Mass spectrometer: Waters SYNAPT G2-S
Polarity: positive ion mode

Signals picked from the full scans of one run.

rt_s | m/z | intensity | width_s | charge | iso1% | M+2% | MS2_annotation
34 | 110.071 | 6.9e3 | 21 | - | - | - |
34 | 144.992 | 2.5e3 | 20 | - | - | - |
38 | 164.930 | 9.0e4 | 25 | - | - | - |
38 | 170.092 | 7.8e4 | 12 | - | - | - |
38 | 130.086 | 5.6e3 | 21 | - | - | - |
38 | 175.144 | 4.6e3 | 12 | - | - | - |
38 | 142.948 | 2.2e3 | 21 | - | - | - |
43 | 144.102 | 3.7e6 | 17 | 1 | 6 | - |
43 | 138.055 | 2.0e5 | 21 | - | - | - |
43 | 166.084 | 6.7e4 | 17 | - | - | - |
43 | 182.058 | 2.5e4 | 32 | - | - | - |
43 | 203.052 | 5.0e3 | 17 | - | - | - |
43 | 124.087 | 4.2e3 | 21 | - | - | - |
43 | 125.071 | 2.8e3 | 21 | - | - | - |
46 | 229.155 | 1.1e6 | 12 | - | - | - |
46 | 215.016 | 2.8e5 | 12 | - | - | - |
46 | 114.066 | 2.0e5 | 21 | - | - | - |
46 | 236.998 | 4.9e4 | 12 | - | - | - |
46 | 217.154 | 3.0e4 | 24 | - | - | - |
46 | 100.076 | 1.9e4 | 21 | - | - | - |
46 | 252.972 | 1.7e4 | 12 | - | - | - |
46 | 132.987 | 8.9e3 | 17 | - | - | - |
46 | 156.077 | 5.8e3 | 24 | - | - | - |
46 | 116.071 | 5.8e3 | 32 | - | - | - |
46 | 123.056 | 5.0e3 | 12 | - | - | - |
46 | 253.079 | 4.8e3 | 12 | - | - | - |
46 | 185.042 | 4.3e3 | 17 | - | - | - |
46 | 169.061 | 3.1e3 | 17 | - | - | - |
46 | 168.113 | 2.9e3 | 20 | - | - | - |
46 | 258.980 | 2.9e3 | 17 | - | - | - |
46 | 256.093 | 2.5e3 | 29 | - | - | - |
46 | 239.139 | 2.2e3 | 32 | - | - | - |
51 | 187.058 | 3.3e4 | 17 | - | - | - |
51 | 142.087 | 2.0e4 | 17 | - | - | - |
51 | 152.032 | 1.4e4 | 17 | - | - | - |
51 | 168.064 | 9.8e3 | 17 | - | - | - |
51 | 157.074 | 7.0e3 | 13 | - | - | - |
51 | 423.008 | 5.0e3 | 17 | - | - | - |
51 | 124.076 | 3.8e3 | 17 | - | - | - |
51 | 141.041 | 3.8e3 | 13 | - | - | - |
51 | 305.084 | 2.7e3 | 13 | - | - | - |
51 | 152.009 | 2.6e3 | 17 | - | - | - |
55 | 222.087 | 5.3e4 | 17 | - | - | - |
55 | 137.046 | 1.0e4 | 17 | - | - | - |
55 | 226.069 | 7.4e3 | 17 | - | - | - |
55 | 139.003 | 7.1e3 | 12 | - | - | - |
55 | 132.045 | 6.8e3 | 12 | - | - | - |
55 | 221.064 | 5.0e3 | 33 | - | - | - |
55 | 313.064 | 4.4e3 | 15 | - | - | - |
55 | 124.050 | 3.1e3 | 20 | - | - | - |
55 | 112.039 | 2.7e3 | 20 | - | - | - |
55 | 346.124 | 2.7e3 | 17 | - | - | - |
55 | 168.030 | 2.7e3 | 12 | - | - | - |
55 | 201.956 | 2.5e3 | 20 | - | - | - |
55 | 322.038 | 2.2e3 | 20 | - | - | - |
59 | 166.072 | 1.0e5 | 15 | 1 | 7 | - | C6H8N5O+
59 | 211.071 | 8.4e4 | 20 | 1 | 9 | - |
59 | 202.119 | 5.1e4 | 15 | 1 | 9 | - |
59 | 165.066 | 1.4e4 | 20 | - | - | - |
59 | 182.067 | 7.6e3 | 15 | - | - | - |
59 | 312.116 | 7.0e3 | 15 | 1 | 18 | - |
59 | 182.080 | 6.8e3 | 29 | - | - | - |
59 | 149.046 | 6.3e3 | 15 | - | - | - |
59 | 135.056 | 5.0e3 | 15 | - | - | - |
59 | 130.050 | 4.5e3 | 20 | - | - | - |
59 | 184.058 | 4.1e3 | 15 | - | - | - |
59 | 156.064 | 4.1e3 | 20 | - | - | - |
59 | 122.060 | 3.9e3 | 17 | - | - | - |
59 | 248.149 | 3.4e3 | 17 | - | - | - |
59 | 210.087 | 3.1e3 | 20 | - | - | - |
59 | 226.118 | 3.1e3 | 15 | - | - | - |
59 | 184.108 | 2.1e3 | 15 | - | - | - |
59 | 383.051 | 2.1e3 | 24 | - | - | - |
59 | 158.093 | 2.0e3 | 20 | - | - | - |
63 | 344.058 | 2.7e4 | 20 | - | - | - |
63 | 235.119 | 2.1e4 | 17 | - | - | - |
63 | 152.071 | 1.5e4 | 17 | - | - | - |
63 | 262.128 | 1.4e4 | 17 | - | - | - |
63 | 136.076 | 1.2e4 | 20 | - | - | - |
63 | 110.060 | 1.0e4 | 29 | - | - | - |
63 | 220.119 | 1.0e4 | 20 | 1 | 11 | - |
63 | 171.088 | 8.6e3 | 24 | - | - | - |
63 | 284.020 | 6.8e3 | 12 | - | - | - |
63 | 218.048 | 6.4e3 | 17 | - | - | - |
63 | 216.032 | 5.9e3 | 17 | - | - | - |
63 | 215.139 | 5.4e3 | 20 | - | - | - |
63 | 123.045 | 5.0e3 | 17 | - | - | - |
63 | 119.049 | 5.0e3 | 17 | - | - | - |
63 | 180.102 | 4.1e3 | 17 | - | - | - |
63 | 204.063 | 3.9e3 | 17 | - | - | - |
63 | 212.053 | 3.8e3 | 20 | - | - | - |
63 | 297.107 | 3.2e3 | 24 | - | - | - |
63 | 158.129 | 3.0e3 | 17 | - | - | - |
63 | 213.123 | 2.8e3 | 25 | - | - | - |
63 | 229.032 | 2.3e3 | 37 | - | - | - |
63 | 407.115 | 2.2e3 | 20 | - | - | - |
63 | 227.138 | 2.0e3 | 15 | - | - | - |
66 | 167.056 | 9.6e4 | 20 | 1 | 9 | - |
66 | 367.149 | 9.1e4 | 15 | 1 | 17 | - | C17H23N2O7+
66 | 110.035 | 1.1e4 | 20 | - | - | - |
